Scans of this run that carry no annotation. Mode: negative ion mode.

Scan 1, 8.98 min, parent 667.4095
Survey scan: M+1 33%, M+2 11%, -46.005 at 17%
- 667.408	100
- 126.905	46

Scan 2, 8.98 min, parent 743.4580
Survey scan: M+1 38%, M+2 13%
- 743.452	100
- 337.243	22
- 255.237	24
- 126.904	55

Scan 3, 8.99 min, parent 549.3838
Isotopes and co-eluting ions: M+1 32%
- 549.392	7
- 533.350	7
- 319.195	15
- 230.182	17
- 229.180	100

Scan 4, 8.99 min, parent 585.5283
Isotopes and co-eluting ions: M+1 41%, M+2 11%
- 256.237	12
- 255.233	100

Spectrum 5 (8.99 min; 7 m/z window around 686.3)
- 1213.318	15
- 1210.706	15
- 688.511	14
- 687.578	50
- 687.509	68
- 686.506	100
- 686.477	14
- 686.310	37
- 641.580	23
- 516.282	14
- 305.003	12
- 126.906	47

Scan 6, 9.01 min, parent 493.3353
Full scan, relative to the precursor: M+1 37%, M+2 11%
- 493.335	100
- 363.187	11
- 255.223	4
- 239.082	4
- 239.070	3

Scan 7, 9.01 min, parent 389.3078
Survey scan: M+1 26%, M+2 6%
- 329.287	100

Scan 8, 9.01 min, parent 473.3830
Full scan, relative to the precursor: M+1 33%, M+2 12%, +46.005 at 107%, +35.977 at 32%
- 473.385	100
- 455.370	29
- 126.905	32

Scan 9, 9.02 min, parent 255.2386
- 237.222	100

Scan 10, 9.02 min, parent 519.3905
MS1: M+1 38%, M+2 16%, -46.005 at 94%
- 473.384	100

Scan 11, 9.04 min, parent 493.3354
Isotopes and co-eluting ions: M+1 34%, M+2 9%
- 493.334	100
- 433.266	4
- 363.177	3
- 126.904	4

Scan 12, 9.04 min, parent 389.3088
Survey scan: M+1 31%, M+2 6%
- 329.282	100

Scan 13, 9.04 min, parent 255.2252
- 257.239	2
- 256.236	17
- 255.233	100

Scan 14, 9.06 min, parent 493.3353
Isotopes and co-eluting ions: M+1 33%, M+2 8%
- 493.336	100
- 491.327	5
- 433.264	3

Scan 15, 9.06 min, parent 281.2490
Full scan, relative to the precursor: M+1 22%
- 281.248	100
- 281.013	11
- 280.181	9

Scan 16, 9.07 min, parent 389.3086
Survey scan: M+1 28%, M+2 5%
- 329.289	100

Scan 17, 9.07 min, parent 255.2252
- 257.240	2
- 256.237	17
- 255.233	100

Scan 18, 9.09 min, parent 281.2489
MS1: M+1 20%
- 281.249	100
- 281.168	1

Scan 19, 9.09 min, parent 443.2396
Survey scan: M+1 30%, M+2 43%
- 365.168	78
- 281.257	74
- 281.248	100

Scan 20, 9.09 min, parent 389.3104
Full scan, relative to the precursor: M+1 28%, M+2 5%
- 330.285	65
- 329.285	100

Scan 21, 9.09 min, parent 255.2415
- 255.233	100

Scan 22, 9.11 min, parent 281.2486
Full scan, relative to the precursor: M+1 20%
- 281.270	1
- 281.248	100
- 281.053	1

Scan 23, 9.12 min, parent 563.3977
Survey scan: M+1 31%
- 563.398	13
- 473.297	10
- 384.474	7
- 282.253	21
- 281.248	100
- 255.235	25
- 243.197	13
- 230.183	17
- 229.181	89

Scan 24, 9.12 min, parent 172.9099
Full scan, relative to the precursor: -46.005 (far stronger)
- 154.950	100

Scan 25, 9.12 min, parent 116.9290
- 116.928	100

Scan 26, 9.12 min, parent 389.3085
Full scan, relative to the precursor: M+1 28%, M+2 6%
- 329.288	100

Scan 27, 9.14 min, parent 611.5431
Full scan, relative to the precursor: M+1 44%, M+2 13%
- 533.350	3
- 283.259	2
- 282.252	24
- 281.249	100

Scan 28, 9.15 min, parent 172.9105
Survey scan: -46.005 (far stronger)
- 136.937	100

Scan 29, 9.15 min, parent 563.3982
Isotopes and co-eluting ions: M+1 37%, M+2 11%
- 563.397	7
- 471.256	6
- 333.208	7
- 319.192	6
- 284.973	4
- 282.250	16
- 281.248	94
- 256.234	6
- 255.233	23
- 243.195	29
- 230.183	10
- 229.181	100

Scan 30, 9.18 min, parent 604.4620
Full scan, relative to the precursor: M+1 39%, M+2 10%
- 604.459	100
- 126.904	31

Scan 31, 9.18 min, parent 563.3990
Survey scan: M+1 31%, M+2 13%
- 563.393	26
- 510.265	7
- 333.206	17
- 319.196	8
- 282.252	18
- 281.248	100
- 255.236	17
- 243.196	48
- 230.181	6
- 229.180	77
- 126.903	23

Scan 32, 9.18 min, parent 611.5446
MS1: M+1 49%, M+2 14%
- 533.353	3
- 283.256	1
- 282.252	16
- 281.248	100

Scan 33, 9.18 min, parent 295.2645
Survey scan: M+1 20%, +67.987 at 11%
- 295.266	100

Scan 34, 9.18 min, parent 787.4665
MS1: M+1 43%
- 787.465	100
- 281.252	18
- 155.006	12
- 126.905	31

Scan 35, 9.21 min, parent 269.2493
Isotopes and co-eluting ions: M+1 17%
- 269.248	100

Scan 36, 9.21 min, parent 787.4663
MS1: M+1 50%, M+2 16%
- 787.467	100
- 785.453	12
- 126.906	59

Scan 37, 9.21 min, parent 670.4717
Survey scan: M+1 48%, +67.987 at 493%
- 670.472	49
- 172.910	14
- 126.905	100

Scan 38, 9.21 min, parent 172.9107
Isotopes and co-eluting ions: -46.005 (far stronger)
- 154.947	100

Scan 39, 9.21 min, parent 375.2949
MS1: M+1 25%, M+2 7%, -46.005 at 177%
- 281.250	100

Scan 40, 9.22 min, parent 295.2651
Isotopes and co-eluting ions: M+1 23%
- 295.265	100

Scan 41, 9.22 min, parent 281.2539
- 281.249	100
- 281.226	1

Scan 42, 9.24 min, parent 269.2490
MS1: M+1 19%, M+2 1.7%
- 269.249	100

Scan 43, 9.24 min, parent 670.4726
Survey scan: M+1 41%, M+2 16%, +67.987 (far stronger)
- 670.474	35
- 126.904	100

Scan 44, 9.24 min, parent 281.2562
- 258.892	100

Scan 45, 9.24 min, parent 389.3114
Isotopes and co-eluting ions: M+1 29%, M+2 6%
- 329.283	100

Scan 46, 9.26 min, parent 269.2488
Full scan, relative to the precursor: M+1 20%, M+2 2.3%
- 269.250	100
- 220.253	3

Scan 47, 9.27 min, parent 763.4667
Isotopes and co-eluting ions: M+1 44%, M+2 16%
- 763.466	100
- 329.291	2
- 251.201	3
- 161.097	3
- 126.906	6

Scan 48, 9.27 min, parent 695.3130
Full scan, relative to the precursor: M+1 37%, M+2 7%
- 695.312	100
- 693.450	34
- 613.819	37
- 126.905	63

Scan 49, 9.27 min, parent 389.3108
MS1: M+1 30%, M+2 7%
- 329.288	100

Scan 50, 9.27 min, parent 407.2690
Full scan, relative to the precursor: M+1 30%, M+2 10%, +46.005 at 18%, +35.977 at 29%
- 407.266	34
- 391.246	18
- 390.259	39
- 389.253	100

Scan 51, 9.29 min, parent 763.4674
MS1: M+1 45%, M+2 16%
- 763.468	100
- 126.904	3

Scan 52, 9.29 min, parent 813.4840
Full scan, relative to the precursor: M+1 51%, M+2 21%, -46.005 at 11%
- 813.485	100
- 755.582	8
- 281.247	13
- 255.234	30
- 126.904	23

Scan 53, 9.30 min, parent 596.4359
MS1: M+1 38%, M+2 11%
- 596.438	100
- 535.358	11
- 534.356	15
- 533.355	24
- 532.376	11
- 269.249	15
- 154.039	7
- 126.904	10

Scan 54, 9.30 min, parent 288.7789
- 234.923	100

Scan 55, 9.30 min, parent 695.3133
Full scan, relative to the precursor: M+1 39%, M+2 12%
- 695.311	100
- 677.442	35

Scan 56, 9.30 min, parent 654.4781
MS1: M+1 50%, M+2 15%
- 654.478	100
- 437.253	6
- 385.258	5
- 126.906	25

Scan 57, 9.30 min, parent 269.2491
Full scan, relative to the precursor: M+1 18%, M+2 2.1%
- 269.249	100

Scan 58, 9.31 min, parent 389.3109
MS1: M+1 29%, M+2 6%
- 330.295	86
- 329.288	100
- 311.269	65

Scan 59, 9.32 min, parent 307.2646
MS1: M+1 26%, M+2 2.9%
- 307.265	100
- 271.223	3

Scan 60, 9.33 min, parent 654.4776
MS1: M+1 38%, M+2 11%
- 654.479	100
- 437.255	3
- 126.906	10

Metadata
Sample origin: Asparagopsis taxiformis
Acquired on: Bruker timsTOF
Extract: crude extract
Material: gametophyte thalli
Time: Winter
Sampling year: 2022
This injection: temp: 21
Data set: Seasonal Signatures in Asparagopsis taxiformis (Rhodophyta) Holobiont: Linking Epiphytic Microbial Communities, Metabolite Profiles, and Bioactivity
